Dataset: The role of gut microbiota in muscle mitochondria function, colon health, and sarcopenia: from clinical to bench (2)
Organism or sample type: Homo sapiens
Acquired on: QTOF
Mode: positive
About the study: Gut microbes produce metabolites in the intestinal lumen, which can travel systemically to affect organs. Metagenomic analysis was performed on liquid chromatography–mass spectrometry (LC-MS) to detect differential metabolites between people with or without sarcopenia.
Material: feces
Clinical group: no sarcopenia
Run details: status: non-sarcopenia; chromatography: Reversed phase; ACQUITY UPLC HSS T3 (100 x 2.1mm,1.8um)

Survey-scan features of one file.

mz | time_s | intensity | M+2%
94.0 | 484 | 3.9e2 | -
314.2 | 485 | 1.1e3 | -
529.9 | 485 | 4.5e2 | -
453.2 | 485 | 3.6e2 | -
437.2 | 485 | 2.0e3 | -
432.2 | 485 | 9.8e2 | -
457.3 | 486 | 1.3e3 | -
312.2 | 486 | 7.3e2 | -
458.2 | 486 | 6.0e2 | -
589.2 | 486 | 3.7e2 | -
435.3 | 486 | 7.2e2 | -
746.4 | 486 | 4.7e2 | -
81.1 | 486 | 3.1e2 | -
785.6 | 487 | 2.1e3 | -
409.3 | 487 | 1.7e3 | -
807.6 | 487 | 1.1e3 | -
375.3 | 487 | 7.9e2 | -
415.3 | 487 | 7.6e2 | -
459.3 | 487 | 7.1e2 | -
892.5 | 487 | 5.8e2 | -
521.3 | 487 | 3.7e2 | -
501.3 | 487 | 3.1e2 | -
671.2 | 487 | 5.6e2 | -
517.3 | 487 | 4.0e2 | -
537.3 | 487 | 3.8e2 | -
579.2 | 488 | 5.2e2 | -
519.3 | 488 | 3.4e2 | -
547.4 | 488 | 3.1e2 | -
282.3 | 488 | 2.9e2 | -
436.2 | 488 | 1.0e3 | -
557.2 | 488 | 3.4e2 | -
462.3 | 489 | 1.5e3 | -
591.3 | 489 | 1.1e3 | -
724.4 | 489 | 6.1e2 | -
332.3 | 489 | 4.1e2 | -
589.3 | 489 | 3.5e2 | -
130.2 | 490 | 3.7e2 | -
563.2 | 491 | 7.0e2 | -
333.2 | 491 | 6.8e2 | -
108.0 | 491 | 5.2e2 | -
319.2 | 492 | 1.1e3 | -
159.0 | 492 | 3.6e2 | -
313.1 | 493 | 1.5e3 | -
180.1 | 493 | 5.7e2 | -
263.0 | 493 | 5.6e2 | -
981.3 | 493 | 4.3e2 | -
110.1 | 493 | 4.9e2 | -
269.2 | 494 | 3.0e2 | -
337.2 | 495 | 8.7e2 | -
158.0 | 495 | 5.4e2 | -
418.4 | 495 | 7.1e2 | -
500.3 | 496 | 1.9e3 | -
312.2 | 496 | 4.8e2 | -
489.2 | 497 | 3.9e2 | -
867.5 | 497 | 1.2e3 | -
339.0 | 497 | 5.9e2 | -
516.2 | 497 | 5.6e2 | -
929.5 | 497 | 5.4e2 | -
475.2 | 497 | 2.9e2 | -
767.6 | 498 | 1.7e3 | -
410.3 | 498 | 9.5e2 | -
473.2 | 498 | 7.8e2 | -
829.6 | 498 | 3.9e2 | -
490.2 | 498 | 2.8e2 | -
130.2 | 498 | 3.3e2 | -
805.6 | 499 | 1.4e3 | -
429.2 | 500 | 9.7e2 | -
373.3 | 500 | 5.2e2 | -
852.6 | 500 | 1.4e3 | -
355.3 | 500 | 3.2e2 | -
458.2 | 501 | 4.9e2 | -
545.3 | 501 | 3.5e2 | -
460.3 | 501 | 1.9e3 | -
476.3 | 501 | 1.2e3 | -
898.7 | 501 | 8.9e2 | -
547.4 | 501 | 5.6e2 | -
471.3 | 501 | 5.2e2 | -
589.3 | 501 | 4.5e2 | -
501.3 | 501 | 3.8e2 | -
897.7 | 502 | 9.3e2 | -
591.3 | 502 | 9.1e2 | -
424.3 | 502 | 9.0e2 | -
521.3 | 502 | 3.8e2 | -
312.2 | 502 | 6.3e2 | -
520.3 | 502 | 4.9e2 | -
346.3 | 502 | 3.3e2 | -
459.3 | 503 | 4.2e2 | -
311.2 | 503 | 3.9e2 | -
462.3 | 503 | 3.2e2 | -
483.3 | 503 | 2.8e2 | -
316.2 | 503 | 7.2e2 | -
437.3 | 503 | 4.4e2 | -
297.2 | 504 | 1.6e3 | -
473.3 | 504 | 5.7e2 | -
295.2 | 504 | 4.4e2 | -
597.3 | 504 | 4.2e2 | -
289.1 | 505 | 3.9e2 | -
335.2 | 505 | 3.6e2 | -
466.4 | 506 | 3.2e2 | -
351.2 | 506 | 4.0e2 | -
328.2 | 506 | 3.0e2 | -
83.0 | 506 | 2.5e2 | -
535.2 | 507 | 5.3e2 | -
385.3 | 507 | 7.5e2 | -
143.0 | 507 | 5.5e2 | -
313.3 | 507 | 4.2e2 | -
87.0 | 508 | 1.9e3 | -
81.0 | 508 | 3.5e2 | -
356.4 | 508 | 1.1e3 | -
454.3 | 509 | 4.7e2 | -
415.3 | 509 | 4.5e2 | -
538.2 | 509 | 3.7e2 | -
392.3 | 510 | 1.6e3 | -
414.2 | 510 | 7.0e2 | -
314.3 | 510 | 8.2e2 | -
473.3 | 510 | 7.0e2 | -
257.0 | 511 | 1.0e3 | -
415.2 | 511 | 9.3e2 | -
437.2 | 511 | 7.9e2 | -
339.0 | 511 | 5.0e2 | -
531.3 | 511 | 4.7e2 | -
291.2 | 511 | 2.8e2 | -
563.3 | 512 | 4.3e2 | -
332.3 | 512 | 3.6e2 | -
119.1 | 512 | 2.8e2 | -
181.0 | 513 | 1.3e3 | -
101.9 | 513 | 1.0e3 | -
94.0 | 513 | 4.3e2 | -
529.9 | 514 | 5.6e2 | -
298.2 | 514 | 3.5e2 | -
124.0 | 514 | 7.2e2 | -
1051.4 | 514 | 6.7e2 | -
553.2 | 514 | 5.7e2 | -
394.2 | 514 | 4.7e2 | -
159.0 | 515 | 2.7e2 | -
497.2 | 515 | 1.3e3 | -
332.3 | 515 | 3.5e2 | -
573.2 | 516 | 8.1e2 | -
159.0 | 516 | 3.0e2 | -
513.3 | 516 | 5.1e2 | -
457.3 | 517 | 2.7e2 | -
263.0 | 517 | 5.5e2 | -
335.2 | 517 | 3.1e2 | -
321.2 | 518 | 4.7e2 | -
245.2 | 518 | 9.4e2 | -
341.2 | 518 | 5.7e2 | -
445.3 | 518 | 3.8e2 | -
347.2 | 518 | 3.5e2 | -
229.1 | 518 | 2.9e2 | -
320.2 | 518 | 2.7e2 | -
301.2 | 519 | 1.2e3 | -
475.3 | 519 | 3.0e2 | -
444.4 | 520 | 7.5e2 | -
432.2 | 520 | 6.3e2 | -
515.3 | 520 | 3.6e2 | -
443.3 | 520 | 2.7e2 | -
591.3 | 520 | 8.2e2 | -
344.1 | 520 | 7.8e2 | -
497.2 | 521 | 9.7e2 | -
203.0 | 521 | 4.6e2 | -
399.4 | 521 | 4.5e2 | -
589.3 | 521 | 4.1e2 | -
655.2 | 521 | 3.9e2 | -
436.2 | 521 | 3.6e2 | -
303.2 | 521 | 3.5e2 | -
492.2 | 521 | 3.5e2 | -
470.1 | 522 | 1.0e3 | -
360.1 | 522 | 8.8e2 | -
448.2 | 522 | 8.1e2 | -
89.1 | 522 | 2.9e2 | -
1019.5 | 523 | 8.5e2 | -
557.3 | 523 | 7.8e2 | -
380.2 | 523 | 6.5e2 | -
537.2 | 523 | 5.5e2 | -
401.3 | 524 | 1.4e3 | -
332.3 | 525 | 3.6e2 | -
459.3 | 525 | 3.3e2 | -
441.3 | 525 | 3.1e2 | -
424.3 | 526 | 4.2e2 | -
517.3 | 526 | 3.8e2 | -
472.3 | 526 | 3.2e2 | -
496.3 | 526 | 2.1e3 | -
518.3 | 526 | 7.3e2 | -
298.2 | 526 | 3.1e2 | -
411.4 | 527 | 1.1e3 | -
337.2 | 527 | 7.1e2 | -
329.3 | 527 | 6.5e2 | -
333.2 | 527 | 4.2e2 | -
317.2 | 527 | 4.2e2 | -
81.1 | 527 | 3.2e2 | -
339.0 | 527 | 3.2e2 | -
487.4 | 528 | 3.4e2 | -
293.2 | 528 | 3.4e2 | -
335.2 | 528 | 3.1e2 | -
470.3 | 528 | 2.6e2 | -
95.1 | 529 | 2.4e2 | -
600.4 | 530 | 1.8e3 | -
189.2 | 530 | 5.6e2 | -
470.4 | 530 | 8.3e2 | -
121.1 | 530 | 3.8e2 | -
285.2 | 530 | 3.0e2 | -
601.4 | 532 | 8.2e2 | -
416.2 | 532 | 5.8e2 | -
501.4 | 532 | 4.3e2 | -
305.2 | 532 | 3.4e2 | -
344.2 | 533 | 1.0e3 | -
158.0 | 533 | 6.1e2 | -
486.2 | 533 | 2.0e3 | -
313.1 | 533 | 1.1e3 | -
443.4 | 534 | 4.0e2 | -
425.3 | 535 | 3.9e2 | -
457.3 | 536 | 4.2e2 | -
515.3 | 536 | 1.0e3 | -
351.2 | 536 | 3.3e2 | -
293.2 | 538 | 2.7e2 | -
480.3 | 539 | 6.5e2 | -
89.1 | 541 | 2.6e2 | -
367.3 | 541 | 7.3e2 | -
438.3 | 542 | 5.9e2 | -
229.1 | 542 | 3.7e2 | -
314.3 | 542 | 5.7e2 | -
581.3 | 543 | 6.0e2 | -
452.3 | 543 | 5.4e2 | -
457.3 | 543 | 4.8e2 | -
438.4 | 543 | 3.4e2 | -
414.4 | 544 | 3.3e2 | -
441.3 | 544 | 2.7e2 | -
293.2 | 544 | 8.2e2 | -
253.2 | 545 | 2.9e2 | -
389.3 | 546 | 5.9e2 | -
429.3 | 546 | 5.8e2 | -
335.2 | 546 | 3.7e2 | -
481.3 | 547 | 3.1e2 | -
609.3 | 547 | 2.8e2 | -
159.0 | 548 | 3.5e2 | -
454.1 | 548 | 1.2e3 | -
344.1 | 548 | 1.1e3 | -
432.2 | 548 | 8.5e2 | -
313.1 | 548 | 4.7e2 | -
373.3 | 549 | 6.5e2 | -
499.4 | 549 | 4.4e2 | -
431.3 | 549 | 4.0e2 | -
332.3 | 552 | 4.4e2 | -
289.3 | 552 | 2.2e3 | -
358.4 | 552 | 4.5e2 | -
311.3 | 553 | 3.7e2 | -
471.3 | 553 | 3.4e2 | -
329.3 | 553 | 4.0e2 | -
81.1 | 553 | 3.0e2 | -
229.1 | 554 | 3.4e2 | -
383.3 | 554 | 3.3e2 | -
279.2 | 554 | 1.2e3 | -
163.1 | 555 | 5.9e2 | -
326.4 | 555 | 3.9e2 | -
425.3 | 556 | 1.6e3 | -
461.4 | 556 | 5.9e2 | -
452.4 | 556 | 5.1e2 | -
165.1 | 556 | 4.1e2 | -
321.2 | 556 | 3.6e2 | -
311.3 | 556 | 3.2e2 | -
207.2 | 556 | 3.2e2 | -
89.1 | 557 | 3.1e2 | -
130.2 | 558 | 4.6e2 | -
499.4 | 558 | 4.7e2 | -
330.3 | 558 | 2.8e2 | -
295.2 | 559 | 4.1e2 | -
464.4 | 560 | 4.1e2 | -
464.3 | 560 | 3.2e2 | -
601.4 | 560 | 2.6e2 | -
510.4 | 561 | 1.8e3 | -
405.3 | 561 | 4.0e2 | -
532.3 | 561 | 5.9e2 | -
590.3 | 561 | 3.3e2 | -
581.3 | 562 | 8.1e2 | -
457.3 | 562 | 4.0e2 | -
439.3 | 562 | 4.0e2 | -
281.2 | 562 | 3.4e2 | -
330.3 | 562 | 2.8e2 | -
457.3 | 563 | 6.2e2 | -
445.3 | 563 | 4.5e2 | -
475.3 | 563 | 3.8e2 | -
497.3 | 564 | 1.4e3 | -
105.0 | 565 | 9.4e2 | -
344.2 | 565 | 3.8e2 | -
481.3 | 565 | 3.3e2 | -
143.0 | 565 | 3.1e2 | -
81.0 | 566 | 4.4e2 | -
229.1 | 566 | 3.0e2 | -
353.3 | 567 | 4.7e2 | -
205.1 | 568 | 7.5e2 | -
207.2 | 569 | 4.0e2 | -
333.2 | 570 | 3.4e2 | -
425.3 | 570 | 5.9e2 | -
443.4 | 571 | 1.0e3 | -
108.0 | 571 | 6.9e2 | -
415.3 | 571 | 6.9e2 | -
455.3 | 571 | 4.4e2 | -
461.4 | 571 | 2.9e2 | -
501.4 | 572 | 1.3e3 | -
570.9 | 572 | 2.8e2 | -
444.4 | 573 | 3.7e2 | -
301.1 | 574 | 8.5e2 | -
335.2 | 574 | 4.0e2 | -
457.3 | 574 | 2.8e2 | -
431.3 | 574 | 9.8e2 | -
420.3 | 574 | 8.0e2 | -
441.3 | 574 | 5.1e2 | -
442.3 | 575 | 5.9e2 | -
149.0 | 575 | 8.9e2 | -
541.3 | 576 | 7.2e2 | -
526.4 | 576 | 2.7e2 | -
319.2 | 577 | 1.3e3 | -
499.4 | 577 | 8.4e2 | -
433.3 | 577 | 4.0e2 | -
395.3 | 577 | 3.3e2 | -
279.2 | 577 | 9.2e2 | -
452.3 | 577 | 2.7e2 | -
441.3 | 578 | 2.5e2 | -
207.2 | 578 | 3.1e2 | -
159.0 | 580 | 4.5e2 | -
481.3 | 580 | 2.8e2 | -
314.3 | 580 | 2.6e2 | -
542.3 | 580 | 7.2e2 | -
501.4 | 581 | 2.5e2 | -
455.3 | 581 | 4.0e2 | -
229.1 | 581 | 2.9e2 | -
459.3 | 582 | 4.6e2 | -
153.1 | 582 | 3.2e2 | -
353.3 | 582 | 2.6e2 | -
371.3 | 583 | 1.1e3 | -
436.2 | 583 | 3.6e2 | -
709.3 | 583 | 6.4e2 | -
511.2 | 583 | 5.3e2 | -
526.4 | 583 | 3.0e2 | -
503.3 | 584 | 3.1e2 | -
505.3 | 584 | 7.0e2 | -
359.3 | 584 | 4.8e2 | -
531.4 | 584 | 4.0e2 | -
487.4 | 584 | 3.1e2 | -
517.3 | 585 | 4.4e2 | -
620.3 | 585 | 8.2e2 | -
431.3 | 585 | 5.2e2 | -
587.3 | 585 | 4.5e2 | -
303.2 | 586 | 4.1e2 | -
344.3 | 586 | 3.4e2 | -
452.3 | 586 | 2.7e2 | -
592.3 | 586 | 1.3e3 | -
353.3 | 587 | 5.4e2 | -
457.3 | 587 | 7.4e2 | -
203.0 | 587 | 3.8e2 | -
749.3 | 588 | 4.1e2 | -
229.1 | 588 | 3.2e2 | -
349.3 | 588 | 6.0e2 | -
345.2 | 589 | 1.6e3 | -
457.3 | 589 | 1.3e3 | -
439.3 | 589 | 4.2e2 | -
499.3 | 589 | 3.1e2 | -
732.5 | 590 | 4.7e2 | -
436.2 | 590 | 3.9e2 | -
429.3 | 590 | 1.6e3 | -
323.3 | 590 | 9.8e2 | -
265.3 | 590 | 7.9e2 | -
427.2 | 590 | 7.3e2 | -
485.3 | 590 | 7.2e2 | -
645.5 | 590 | 5.0e2 | -
444.3 | 590 | 3.6e2 | -
425.3 | 590 | 3.6e2 | -
448.4 | 590 | 2.7e2 | -
428.4 | 591 | 1.6e3 | -
372.3 | 591 | 3.8e2 | -
445.3 | 591 | 3.5e2 | -
461.4 | 591 | 3.1e2 | -
459.3 | 591 | 5.5e2 | -
481.3 | 591 | 4.2e2 | -
440.4 | 591 | 3.7e2 | -
405.3 | 591 | 3.7e2 | -
501.4 | 591 | 3.0e2 | -
499.4 | 591 | 2.4e2 | -
441.3 | 592 | 3.8e2 | -
620.3 | 593 | 7.1e2 | -
228.1 | 593 | 4.8e2 | -
319.2 | 593 | 4.6e2 | -
207.2 | 593 | 3.1e2 | -
471.3 | 594 | 5.6e2 | -
434.3 | 594 | 4.9e2 | -
415.3 | 594 | 2.7e2 | -
457.3 | 594 | 9.9e2 | -
417.3 | 594 | 7.2e2 | -
443.3 | 594 | 5.2e2 | -
163.1 | 594 | 4.4e2 | -
455.3 | 594 | 3.5e2 | -
417.3 | 595 | 7.4e2 | -
303.2 | 595 | 5.9e2 | -
466.2 | 596 | 1.4e3 | -
611.3 | 596 | 7.3e2 | -
286.1 | 596 | 4.2e2 | -
732.5 | 596 | 3.5e2 | -
285.1 | 597 | 1.0e3 | -
613.3 | 597 | 6.2e2 | -
454.4 | 598 | 6.5e2 | -
